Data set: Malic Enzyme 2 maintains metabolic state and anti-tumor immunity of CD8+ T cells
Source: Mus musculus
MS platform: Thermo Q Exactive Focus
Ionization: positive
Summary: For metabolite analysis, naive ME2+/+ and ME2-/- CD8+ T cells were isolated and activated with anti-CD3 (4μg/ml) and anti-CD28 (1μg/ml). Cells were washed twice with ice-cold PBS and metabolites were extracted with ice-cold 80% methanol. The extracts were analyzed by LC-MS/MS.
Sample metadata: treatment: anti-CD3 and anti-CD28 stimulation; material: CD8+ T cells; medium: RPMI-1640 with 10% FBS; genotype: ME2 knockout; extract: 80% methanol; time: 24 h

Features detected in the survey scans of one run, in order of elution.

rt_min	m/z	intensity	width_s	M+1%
4.40	752.560	2.6e5	28	45
4.42	766.539	6.6e5	23	49
4.42	740.523	6.5e5	30	42
4.42	764.523	4.8e5	26	49
4.43	874.551	1.3e5	18	-
4.46	88.076	9.5e5	168	-
4.46	86.096	5.7e5	53	-
4.48	873.553	1.1e5	44	-
4.49	104.107	1.5e6	85	-
4.49	882.600	3.0e5	11	58
4.51	854.569	2.5e5	12	63
4.51	218.211	1.9e5	26	-
4.51	885.620	1.4e5	16	-
4.51	552.541	1.1e5	8	-
4.53	886.632	1.4e6	13	60
4.53	179.040	1.2e6	40	-
4.53	856.584	5.2e5	17	55
4.53	84.509	1.9e5	19	-
4.54	914.662	1.1e5	16	66
4.56	884.616	2.5e5	16	-
4.57	92.733	1.8e5	22	-
4.62	818.606	4.3e5	14	60
4.62	831.572	4.2e5	17	-
4.63	92.509	1.3e5	11	-
4.65	179.040	1.4e6	4	-
4.65	89.843	8.7e5	6	-
4.65	90.178	3.0e5	6	-
4.65	910.739	1.3e5	9	-
4.65	108.081	1.2e5	96	-
4.66	830.569	7.8e5	18	-
4.66	862.632	5.9e5	14	51
4.66	87.064	5.3e5	25	-
4.66	734.568	5.3e5	28	-
4.66	820.622	4.7e5	11	46
4.66	92.733	2.8e5	9	-
4.66	828.552	1.2e5	15	-
4.66	816.589	1.1e5	12	-
4.68	86.952	1.3e6	7	-
4.68	792.590	9.9e5	12	55
4.68	89.954	4.6e5	14	-
